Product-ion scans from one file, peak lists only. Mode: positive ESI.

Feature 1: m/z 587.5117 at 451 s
mz | 250.1856 | 315.0905 | 383.1827 | 450.8849 | 475.1261 | 496.4347 | 518.8788 | 519.9928 | 540.2416 | 540.9758 | 541.9680 | 551.4155 | 568.5022 | 569.3322 | 570.2775 | 575.3154
Intensity | 3 | 14 | 4 | 42 | 4 | 3 | 100 | 7 | 3 | 23 | 5 | 5 | 11 | 11 | 5 | 5

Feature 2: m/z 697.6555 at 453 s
mz | 357.2542 | 413.2979 | 558.3135 | 558.9938 | 560.0361 | 626.2480 | 626.9552 | 627.9384 | 648.1630 | 648.8802 | 649.9568 | 662.6027 | 671.0721 | 672.3106 | 676.3152 | 677.1295 | 678.0312 | 679.3373
Intensity | 62 | 24 | 49 | 100 | 22 | 35 | 97 | 34 | 40 | 77 | 38 | 21 | 22 | 25 | 33 | 39 | 19 | 36

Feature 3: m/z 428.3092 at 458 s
mz | 247.1944 | 248.2389 | 265.1789 | 266.2333 | 296.1902 | 301.2847 | 314.2333 | 315.2450 | 337.0706 | 338.2845 | 367.2049 | 383.2444 | 391.2971 | 392.3329 | 409.2120 | 410.2433 | 411.2284 | 418.4059
Intensity | 37 | 20 | 95 | 18 | 26 | 16 | 17 | 18 | 18 | 39 | 25 | 17 | 14 | 17 | 68 | 100 | 56 | 31

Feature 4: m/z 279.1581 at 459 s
mz | 116.1451 | 120.0876 | 146.1901 | 149.1716 | 166.0723 | 204.2263 | 205.0172 | 215.2193 | 220.2131 | 232.1329 | 233.0995 | 234.1905 | 235.2476 | 260.1259 | 261.1846 | 262.1422 | 270.0365 | 270.9962
Intensity | 18 | 20 | 16 | 22 | 42 | 12 | 24 | 13 | 8 | 10 | 41 | 9 | 8 | 100 | 82 | 34 | 24 | 8

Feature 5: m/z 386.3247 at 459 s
mz | 129.1215 | 158.1784 | 175.1229 | 257.1500 | 270.1973 | 272.1916 | 273.2167 | 286.2423 | 287.2075 | 288.2853 | 295.1571 | 301.2590 | 325.2517 | 341.3552 | 367.3084 | 368.2948 | 369.2152 | 370.2241
Intensity | 15 | 14 | 15 | 22 | 16 | 15 | 15 | 19 | 23 | 15 | 18 | 67 | 18 | 18 | 90 | 100 | 71 | 16

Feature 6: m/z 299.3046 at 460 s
mz | 136.1140 | 179.2155 | 195.1400 | 209.1995 | 210.0904 | 211.1258 | 213.1290 | 225.1260 | 227.1865 | 237.2453 | 239.1557 | 253.2415 | 254.1899 | 255.2132 | 271.1155 | 280.1699 | 281.1680 | 282.1719
Intensity | 55 | 10 | 7 | 25 | 10 | 20 | 13 | 8 | 7 | 6 | 12 | 12 | 12 | 11 | 32 | 36 | 100 | 32

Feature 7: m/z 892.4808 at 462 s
mz | 412.3445 | 463.3011 | 464.2111 | 481.3775 | 591.3328 | 592.2949 | 594.3457 | 609.3085 | 610.3599 | 618.4327 | 746.4235 | 847.5376 | 856.5496 | 857.4954 | 873.3470 | 874.4794 | 875.4878 | 876.4459
Intensity | 8 | 7 | 10 | 15 | 5 | 17 | 5 | 100 | 22 | 13 | 6 | 7 | 9 | 7 | 7 | 38 | 41 | 12

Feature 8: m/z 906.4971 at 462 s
mz | 412.2529 | 463.2996 | 464.2527 | 481.2933 | 482.3168 | 592.4194 | 593.3156 | 609.3579 | 610.3888 | 611.3792 | 632.3859 | 633.3985 | 761.5164 | 871.4985 | 888.5067 | 889.5175 | 890.5389 | 891.5516
Intensity | 8 | 6 | 12 | 15 | 7 | 14 | 8 | 100 | 65 | 13 | 14 | 10 | 6 | 10 | 19 | 49 | 41 | 11

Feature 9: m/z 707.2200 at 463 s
mz | 364.0781 | 365.1880 | 542.6221 | 543.2493 | 544.2473 | 545.3633 | 575.3873 | 617.4772 | 646.3815 | 647.2279 | 663.2539 | 670.3810 | 671.5020 | 687.3755 | 688.3552 | 689.3663 | 690.3838 | 696.5887
Intensity | 8 | 100 | 6 | 10 | 9 | 6 | 6 | 6 | 7 | 5 | 7 | 8 | 6 | 25 | 41 | 27 | 18 | 9

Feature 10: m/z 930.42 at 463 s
mz | 654.4843 | 754.5060 | 756.5002 | 782.4895 | 783.5090 | 800.5477 | 801.5930 | 802.5356 | 866.5645 | 867.5808 | 883.5735 | 884.6134 | 885.5831 | 886.5486 | 910.5610 | 911.5255 | 912.5482 | 913.5193
Intensity | 19 | 26 | 17 | 28 | 17 | 49 | 26 | 22 | 21 | 18 | 50 | 89 | 52 | 37 | 60 | 100 | 62 | 35

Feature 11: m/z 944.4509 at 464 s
mz | 670.3760 | 770.4797 | 798.4618 | 799.4978 | 816.4915 | 817.5278 | 818.5085 | 882.5588 | 883.5549 | 899.7775 | 900.5822 | 901.5438 | 902.5236 | 914.5529 | 926.5582 | 927.5023 | 928.4840 | 929.4425
Intensity | 14 | 27 | 32 | 16 | 54 | 25 | 11 | 18 | 16 | 61 | 75 | 49 | 20 | 11 | 57 | 100 | 51 | 17

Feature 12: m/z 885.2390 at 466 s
mz | 543.2878 | 617.3576 | 631.3209 | 738.5771 | 755.5253 | 756.4530 | 757.5217 | 814.6069 | 824.5724 | 839.5284 | 840.6154 | 841.5293 | 842.5183 | 849.3448 | 865.5748 | 866.4928 | 867.4672 | 868.4601
Intensity | 68 | 20 | 23 | 14 | 16 | 27 | 17 | 14 | 21 | 32 | 31 | 45 | 37 | 20 | 43 | 61 | 100 | 89

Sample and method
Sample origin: Bacillus
Mass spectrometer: LTQ FT
This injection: method: nanoDESI LTQ FT; material: bacterial colony
Data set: MS/MS networking guided analysis of molecule and gene cluster families - Figure 1
